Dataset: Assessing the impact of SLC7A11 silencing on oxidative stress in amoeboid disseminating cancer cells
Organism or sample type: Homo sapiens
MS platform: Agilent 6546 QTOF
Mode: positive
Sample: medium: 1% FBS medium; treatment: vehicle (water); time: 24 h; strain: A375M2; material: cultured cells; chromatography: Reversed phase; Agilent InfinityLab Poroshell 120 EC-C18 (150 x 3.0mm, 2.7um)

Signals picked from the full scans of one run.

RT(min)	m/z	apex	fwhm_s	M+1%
2.87	108.962	4.7e4	10	-
2.93	129.138	6.4e5	5	8
2.93	112.112	4.4e5	6	9
2.93	203.222	2.3e5	5	14
2.98	226.950	1.2e5	5	4
2.98	286.880	4.8e4	5	-
3.02	186.911	7.6e4	4	-
3.02	254.898	3.7e4	4	-
3.03	164.929	8.4e4	5	-
3.18	164.929	4.6e4	17	-
3.20	184.073	4.3e5	8	6
3.20	191.039	5.8e4	5	7
3.22	124.999	2.0e5	11	4
3.22	537.193	1.2e5	5	17
3.22	515.211	1.1e5	4	22
3.23	258.109	1.6e6	8	9
3.23	104.106	6.9e5	7	6
3.23	166.062	8.6e4	9	6
3.25	280.091	3.2e5	6	10
3.25	221.018	1.5e5	6	6
3.27	203.052	5.6e4	8	7
3.30	214.005	7.1e4	7	8
3.30	192.024	6.5e4	6	6
3.30	170.042	3.7e4	5	-
3.35	118.086	1.9e5	5	6
3.40	137.070	9.0e5	8	8
3.40	162.112	8.8e5	6	9
3.40	103.038	1.4e5	6	6
3.40	102.091	1.2e5	6	6
3.47	354.076	7.6e4	7	15
3.47	314.083	6.2e4	6	13
3.47	274.091	3.9e4	5	12
3.48	332.094	1.6e5	6	20
3.48	124.999	4.3e4	6	-
3.50	258.109	2.2e5	6	13
3.50	652.050	8.3e4	6	22
3.50	630.068	6.8e4	6	21
3.50	426.990	5.6e4	6	13
3.50	674.032	3.9e4	6	23
3.52	114.066	4.2e4	11	-
3.55	122.071	1.4e5	6	10
3.55	144.047	4.9e4	5	7
3.57	132.076	6.7e5	8	5
3.58	573.946	4.3e4	5	18
3.60	529.983	3.6e5	6	15
3.60	508.001	3.5e5	6	14
3.60	551.965	1.4e5	6	14
3.60	1036.975	5.5e4	5	26
3.60	1058.958	5.1e4	4	27
3.60	545.949	4.4e4	10	17
3.65	664.114	3.5e5	5	24
3.65	136.061	1.5e5	7	6
3.65	428.035	1.2e5	5	18
3.65	100.112	1.0e5	5	8
3.65	112.050	7.1e4	5	4
3.65	348.069	4.7e4	6	16
3.65	542.066	4.3e4	5	25
3.67	123.055	7.7e4	6	7
3.67	686.095	7.3e4	6	26
3.67	272.159	5.4e4	5	16
3.67	564.048	5.0e4	5	16
3.67	523.996	4.0e4	6	17
3.67	545.977	4.0e4	7	19
3.67	152.056	3.8e4	6	7
3.68	271.212	5.1e5	7	15
3.68	396.259	5.1e5	5	21
3.68	197.128	1.9e5	6	12
3.68	254.185	1.7e5	7	18
3.68	328.270	1.5e5	8	25
3.68	112.112	5.7e4	6	10
3.68	155.081	4.6e4	6	10
3.68	129.138	4.2e4	8	12
3.68	183.112	4.0e4	7	14
3.68	200.139	3.9e4	11	8
3.68	567.959	3.8e4	6	17
3.70	453.317	1.6e5	6	30
3.70	484.275	6.5e4	6	29
3.70	340.269	5.7e4	6	20
3.85	204.122	1.4e5	8	10
4.80	118.086	5.8e4	4	8
4.80	220.934	3.7e4	217	-
4.90	218.939	4.9e4	80	-
4.90	236.899	4.1e4	214	-
4.97	198.036	7.0e4	7	9
5.07	196.907	1.1e5	204	-
5.12	118.920	7.0e4	204	-
5.14	214.917	1.6e5	202	-
5.27	390.881	6.5e4	190	-
5.29	330.928	4.5e4	16	-
5.39	104.052	4.3e4	10	-
5.40	133.031	6.1e4	11	9
5.64	209.128	6.6e4	23	16
5.65	272.160	1.3e5	23	-
5.72	295.032	4.6e4	48	-
5.75	273.050	9.8e4	47	12
5.75	289.016	6.8e4	26	12
5.79	198.952	6.1e4	188	-
6.15	204.122	5.5e4	15	-
6.19	155.081	8.7e5	15	8
6.19	126.054	3.0e5	16	8
6.19	223.068	1.7e5	15	12
6.19	201.086	1.3e5	12	10
6.19	113.070	1.0e5	16	8
6.29	251.069	9.8e4	47	-
6.69	130.049	5.2e4	14	8
7.04	158.960	8.7e4	199	-
7.14	176.970	8.1e4	181	-
7.30	253.079	6.0e4	13	10
7.30	171.112	5.3e4	30	10
7.32	396.260	2.0e6	5	23
7.32	300.166	1.1e6	4	14
7.32	185.091	9.3e5	4	9
7.32	136.075	9.3e5	4	9
7.32	123.044	5.1e5	4	10
7.32	136.061	4.7e5	4	6
7.32	283.212	4.2e5	5	16
7.32	169.097	3.5e5	6	9
7.32	524.190	3.0e5	5	24
7.32	165.054	3.0e5	4	11
7.32	348.121	2.7e5	4	16
7.32	152.070	2.6e5	4	10
7.32	182.081	2.6e5	4	-
7.32	119.049	2.4e5	4	12
7.32	197.128	2.3e5	5	13
7.32	231.097	1.9e5	4	12
7.32	268.103	1.9e5	4	16
7.32	339.201	1.5e5	5	22
7.32	254.185	1.5e5	6	-
7.32	664.114	1.4e5	4	33
7.32	344.058	1.4e5	4	14
7.32	137.045	1.3e5	4	-
7.32	155.081	1.3e5	4	-
7.32	147.043	1.2e5	4	-
7.32	195.112	1.2e5	5	16
7.32	202.179	1.1e5	4	13
7.32	271.212	1.1e5	7	-
7.32	134.059	1.0e5	4	-
7.32	170.080	9.4e4	4	11
7.32	322.076	8.1e4	4	-
7.32	121.064	6.2e4	4	10
7.32	124.075	5.4e4	4	-
7.32	213.086	5.0e4	4	-
7.32	119.035	4.9e4	4	-
7.32	157.097	4.6e4	4	-
7.32	183.112	4.6e4	6	9
7.32	112.112	4.5e4	5	8
7.32	313.222	4.4e4	7	16
7.32	107.049	4.4e4	4	16
7.32	214.154	4.3e4	5	11
7.32	105.044	4.2e4	4	-
7.32	215.102	3.7e4	4	-
7.34	281.123	9.9e5	6	14
7.34	465.317	7.7e5	6	24
7.34	128.070	6.5e4	6	10
7.34	109.063	6.3e4	7	-
7.34	252.170	5.1e4	5	13
7.34	110.071	5.1e4	6	-
7.34	241.154	4.4e4	8	17
7.35	209.091	2.3e6	5	12
7.35	255.097	1.8e6	6	14
7.35	272.123	1.7e6	6	14
7.35	226.118	7.7e5	5	11
7.35	130.049	7.4e5	6	6
7.35	453.317	7.2e5	7	25
7.35	126.054	6.5e5	6	7
7.35	235.118	4.7e5	6	13
7.35	181.096	4.2e5	6	12
7.35	156.065	3.5e5	5	8
7.35	110.060	1.3e5	6	6
7.35	227.102	1.1e5	7	14
7.35	143.081	7.8e4	6	9
7.37	565.220	8.2e4	5	32
7.37	581.186	5.9e4	4	28
7.39	294.105	2.0e6	5	14
7.39	316.087	5.8e4	5	18
7.39	486.033	5.5e4	6	15
7.39	303.105	4.2e4	5	17
7.39	285.105	4.1e4	4	-
7.40	326.131	1.4e5	4	17
7.40	304.149	8.2e4	4	19
7.42	328.196	4.3e4	5	17
7.44	211.107	2.2e5	5	12
7.44	279.094	1.3e5	5	-
7.44	257.112	1.2e5	5	-
7.44	355.142	4.4e4	6	21
7.44	193.096	4.4e4	4	-
7.45	295.139	1.3e5	7	17
7.45	257.056	4.0e4	5	-
7.49	132.101	2.3e5	6	8
7.49	346.012	8.6e4	5	10
7.49	154.083	4.1e4	4	-
7.49	220.934	4.1e4	24	-
7.49	316.112	3.8e4	6	26
7.54	165.030	1.0e5	6	7
7.54	193.096	3.8e4	5	21
7.55	267.094	1.1e6	8	12
7.55	327.115	1.2e5	8	17
7.55	199.070	6.3e4	6	-
7.55	109.004	5.1e4	7	-
7.55	195.076	4.5e4	5	10
7.55	213.086	4.4e4	6	14
7.55	169.096	4.0e4	6	9
7.57	204.039	1.2e5	6	7
7.57	305.133	5.5e4	6	14
7.57	326.131	5.5e4	6	27
7.59	299.120	5.0e5	5	13
7.59	277.138	1.1e5	5	14
7.59	289.076	7.7e4	8	13
7.59	231.133	5.6e4	5	11
7.59	217.117	5.0e4	5	12
7.60	199.107	2.7e6	7	11
7.60	181.096	1.3e6	6	11
7.60	245.112	8.4e5	8	11
7.60	100.075	5.3e5	7	7
7.60	171.112	3.5e5	7	10
7.60	183.112	1.3e5	5	10
7.60	218.138	1.1e5	5	11
7.60	459.022	8.4e4	8	15
7.60	157.096	5.5e4	7	11
7.62	295.125	1.2e5	5	14
7.62	128.070	7.9e4	7	8
7.62	273.143	4.7e4	5	14
7.62	186.075	3.9e4	5	-
7.64	126.054	4.6e5	8	8
7.64	247.074	3.8e5	4	12
7.64	230.047	3.7e5	4	11
7.64	201.068	2.1e5	5	12
7.64	158.026	1.4e5	5	7
7.64	184.042	7.6e4	4	9
7.64	202.052	6.4e4	5	-
7.64	212.037	5.5e4	5	-
7.64	143.081	5.4e4	10	10
7.65	241.117	1.3e6	5	13
7.65	209.091	1.2e6	6	12
7.65	227.102	9.3e5	8	11
7.65	255.097	8.4e5	6	12
7.65	273.107	6.7e5	6	13
7.65	295.089	6.6e5	5	11
7.65	130.049	2.6e5	6	6
7.65	156.065	1.9e5	6	8
7.65	487.017	8.0e4	6	-
7.65	583.153	6.3e4	4	26
7.65	213.122	5.0e4	5	10
7.65	311.054	4.3e4	5	-
7.65	317.071	4.1e4	6	-
7.65	142.086	4.0e4	5	-
7.67	195.112	5.6e6	5	12
7.67	263.099	3.1e6	5	13
7.67	503.209	1.2e5	5	28
7.67	110.059	8.2e4	9	9
7.67	167.081	6.5e4	5	9
7.67	285.081	3.9e4	6	15
7.70	396.259	3.0e6	5	25
7.70	197.128	5.0e5	5	12
7.70	200.138	7.7e4	5	12
7.70	254.185	3.8e4	5	-
7.74	253.115	1.5e5	4	13
7.74	330.128	5.9e4	5	16
7.75	325.186	6.0e4	7	20
7.77	230.047	3.9e5	4	10
7.77	247.074	2.8e5	4	12
7.77	201.068	1.9e5	5	11
7.77	158.026	1.3e5	4	-
7.77	322.136	7.2e4	4	19
7.77	235.074	6.7e4	4	-
7.77	212.037	6.5e4	5	15
7.77	286.175	5.0e4	4	16
7.77	202.052	4.9e4	4	-
7.77	113.005	4.9e4	6	-
7.77	184.042	4.0e4	5	10
7.77	305.133	4.0e4	5	17
7.77	269.055	3.7e4	5	14
7.79	327.115	1.1e5	5	16
7.79	313.081	5.9e4	5	18
7.79	128.070	3.8e4	6	-
7.80	295.089	1.6e6	5	13
7.80	227.102	1.2e6	5	12
7.80	209.091	1.1e6	5	12
7.80	408.259	1.0e6	5	24
7.80	273.107	6.6e5	5	12
7.80	255.096	4.5e5	5	13
7.80	181.096	3.1e5	6	9
7.80	126.054	3.1e5	6	8
7.80	130.049	1.4e5	5	5
7.80	156.065	1.2e5	5	7
7.80	487.017	8.2e4	6	16
7.80	299.120	7.0e4	6	-
7.80	240.169	6.7e4	5	14
7.80	143.081	5.9e4	6	9
7.80	317.071	4.3e4	6	15
7.80	311.054	3.8e4	6	-
7.82	169.096	4.9e4	7	13
7.84	397.206	2.9e5	4	22
7.84	419.188	4.2e4	4	23
7.87	295.125	1.3e5	6	16
7.87	196.907	9.9e4	36	-
7.87	200.091	8.8e4	5	9
7.87	273.143	6.2e4	5	14
7.87	176.970	6.2e4	36	-
7.87	103.955	3.8e4	5	-
7.92	257.056	1.8e6	5	10
7.92	491.122	2.6e5	5	23
7.92	235.074	2.3e5	6	11
7.92	190.016	1.9e5	5	7
7.92	110.023	8.8e4	5	7
7.92	198.073	7.9e4	5	8
7.92	325.186	7.4e4	8	22
7.92	273.029	5.7e4	6	12
7.92	183.112	4.1e4	12	12
7.92	379.233	4.1e4	8	25
7.94	396.259	1.8e6	8	23
7.95	302.195	7.3e4	5	16
7.95	264.144	5.2e4	5	20
7.97	214.917	1.4e5	37	3
7.97	158.960	7.4e4	36	-
7.97	485.356	7.2e4	5	35
7.99	118.920	6.5e4	36	-
7.99	390.880	4.4e4	37	-
7.99	428.285	3.7e4	16	28
8.02	578.364	1.5e6	5	32
8.02	295.125	7.7e4	4	14
8.02	254.185	7.6e4	5	15
8.02	468.279	6.3e4	5	28
8.02	273.143	5.2e4	4	-
8.04	195.112	3.5e6	5	12
8.04	241.117	1.1e6	5	14
8.04	263.099	9.8e5	5	14
8.04	198.073	7.5e4	4	-
8.04	213.122	6.9e4	5	13
8.04	142.085	5.9e4	5	-
8.04	285.081	5.7e4	5	18
8.04	313.222	4.7e4	5	22
8.04	169.133	4.4e4	4	10
8.05	217.104	2.6e5	5	11
8.09	465.163	1.0e5	5	21
8.09	487.145	4.0e4	6	26
8.10	188.067	4.8e4	5	-
8.10	121.091	4.7e4	6	-
8.12	120.080	7.7e6	5	10
8.12	103.054	2.1e6	5	9
8.12	107.049	4.5e5	5	9
8.12	166.085	3.5e5	5	11
8.12	105.044	2.9e5	5	8
8.12	131.048	1.6e5	5	11
8.12	119.072	8.4e4	5	-
8.12	105.069	7.1e4	5	11
8.12	102.046	6.4e4	5	-
8.12	118.065	5.9e4	5	-
8.12	379.995	5.7e4	5	19
8.12	121.064	5.4e4	5	10
8.12	149.059	5.4e4	5	11
8.14	200.091	9.8e4	4	11
8.14	273.143	5.9e4	4	16
8.14	227.138	3.9e4	4	-
8.15	453.317	1.5e6	5	25
8.15	254.185	1.4e5	5	19
8.15	197.127	7.2e4	4	10
8.15	295.125	6.0e4	5	13
8.19	242.099	4.1e6	5	11
8.19	461.209	4.4e5	4	20
8.19	220.117	4.2e5	5	11
8.19	202.106	1.4e5	5	11
8.19	184.096	9.3e4	5	11
8.19	434.027	8.2e4	5	13
8.19	258.064	7.5e4	5	13
8.19	477.173	5.4e4	5	-
8.19	483.190	4.7e4	4	-
8.20	264.081	8.2e4	5	10
8.22	485.356	7.5e4	5	29
8.29	465.316	4.6e5	6	26
8.29	302.195	9.1e4	6	19
8.29	477.316	7.7e4	6	31
8.30	201.068	9.7e5	6	10
8.30	865.267	8.4e5	5	41
8.30	887.247	1.0e5	13	42
8.30	330.110	8.8e4	6	-
8.30	1297.396	6.0e4	5	65
8.30	903.212	4.6e4	13	-
8.30	435.180	4.5e4	6	-
8.30	1041.228	4.1e4	12	-
8.32	471.086	6.8e4	15	-
8.34	295.127	1.2e5	5	19
8.34	277.117	4.1e4	5	-
8.35	647.046	7.4e4	15	24
8.35	196.907	5.8e4	4	-
8.35	202.016	4.3e4	5	-
8.37	269.055	3.0e5	5	12
8.37	595.189	5.9e4	11	33
8.40	433.137	1.2e7	6	23
8.40	304.095	2.0e6	6	15
8.40	358.105	1.1e6	6	16
8.40	865.266	9.3e5	5	41
8.40	287.068	4.8e5	6	13
8.40	158.026	3.9e5	6	-
8.40	212.036	2.0e5	6	12
8.40	370.105	1.6e5	6	19
8.40	267.078	1.3e5	6	16
8.40	113.005	1.0e5	6	-
8.40	416.110	9.8e4	6	23
8.40	128.070	8.1e4	7	10
